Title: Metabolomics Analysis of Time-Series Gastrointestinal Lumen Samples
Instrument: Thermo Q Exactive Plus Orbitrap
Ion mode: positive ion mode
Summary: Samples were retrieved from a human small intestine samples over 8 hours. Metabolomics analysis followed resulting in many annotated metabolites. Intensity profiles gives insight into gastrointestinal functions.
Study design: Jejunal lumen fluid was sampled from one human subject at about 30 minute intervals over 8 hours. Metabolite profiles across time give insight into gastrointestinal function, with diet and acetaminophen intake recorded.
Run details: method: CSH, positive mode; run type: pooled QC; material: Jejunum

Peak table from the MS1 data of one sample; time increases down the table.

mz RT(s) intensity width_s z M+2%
214.036 2 3.9e5 4 - -
135.102 5 5.6e5 3 1 -
125.987 5 2.4e5 3 - -
214.031 7 4.2e5 5 - -
196.181 7 1.6e5 10 - -
214.151 8 3.5e5 11 - -
135.102 8 5.6e5 5 - -
214.958 9 1.3e5 4 - -
213.229 9 1.2e5 4 - -
214.033 9 4.6e5 9 - -
214.068 11 1.4e5 6 - -
214.145 11 3.5e5 10 - -
125.987 12 2.3e5 11 - -
214.071 16 1.7e5 7 - -
198.178 17 2.3e5 10 - -
214.075 17 3.4e5 18 - -
196.181 18 1.6e5 16 - -
125.987 21 2.1e5 4 - -
198.179 21 1.9e5 2 - -
214.113 21 1.6e5 11 - -
225.210 22 8.1e5 3 - -
480.280 23 6.9e5 2 - -
262.130 23 5.5e5 1 - -
163.061 23 5.2e5 2 - -
328.140 23 4.7e5 1 - -
236.169 23 4.5e5 3 - -
145.050 23 4.2e5 2 - -
147.077 23 4.0e5 1 - -
224.114 23 3.6e5 2 - -
439.144 23 3.5e5 2 - -
271.076 23 3.5e5 4 - -
342.141 23 3.0e5 2 - -
331.188 23 3.0e5 1 - -
166.054 23 2.6e5 1 - -
154.123 23 2.4e5 2 - -
528.301 23 2.4e5 2 - -
289.177 23 2.0e5 3 - -
271.166 23 1.7e5 2 - -
264.145 23 1.7e5 1 - -
147.045 23 1.4e5 2 - -
206.103 23 1.4e5 1 - -
500.306 23 1.3e5 2 - -
310.130 23 1.3e5 3 - -
213.125 23 8.4e5 3 1 -
135.102 23 6.0e5 6 - -
347.096 23 5.4e5 2 - -
423.066 23 4.8e5 2 - -
464.285 23 4.6e5 2 - -
314.173 23 4.4e5 2 - -
166.073 23 3.7e5 3 - -
391.103 23 3.4e5 2 - -
258.099 23 2.4e5 3 - -
269.115 23 2.1e5 3 - -
165.055 23 2.1e5 2 - -
316.139 23 1.8e5 2 - -
230.103 23 1.7e5 2 - -
346.178 23 1.7e5 1 - -
355.103 23 1.6e5 2 - -
425.063 23 1.5e5 1 - -
287.111 23 1.4e5 3 - -
302.123 23 1.2e5 2 - -
371.192 24 8.7e5 2 - -
182.082 24 8.5e5 3 - -
245.075 24 7.3e5 2 - -
219.085 24 6.3e5 2 - -
629.366 24 5.6e5 1 - -
381.081 24 4.6e5 2 - -
275.111 24 3.0e5 2 - -
412.211 24 2.9e5 3 - -
350.256 24 2.2e5 4 - -
296.171 24 1.9e5 2 - -
187.070 24 1.6e5 2 - -
245.064 24 8.8e5 2 - -
241.205 24 8.4e5 1 2 -
155.055 24 7.5e5 2 - -
280.093 24 6.5e5 2 - -
144.103 24 5.4e5 3 - -
189.074 24 4.5e5 2 - -
608.387 24 4.1e5 3 1 -
231.085 24 3.5e5 2 - -
164.129 24 3.4e5 2 - -
150.113 24 3.1e5 1 - -
293.160 24 2.3e5 2 - -
279.135 24 1.8e5 3 - -
187.108 24 1.8e5 3 - -
252.086 24 1.7e5 3 - -
143.082 24 1.6e5 2 - -
219.135 24 1.2e5 2 - -
188.071 25 8.6e5 6 - -
256.177 25 7.3e5 4 - -
208.155 25 7.2e5 2 - -
152.023 25 7.1e5 2 - -
146.118 25 5.5e5 2 - -
215.140 25 5.2e5 7 - -
300.203 25 5.0e5 4 - -
160.134 25 4.5e5 2 - -
192.124 25 4.1e5 3 - -
218.152 25 4.1e5 3 - -
230.119 25 3.9e5 2 - -
139.051 25 3.9e5 2 - -
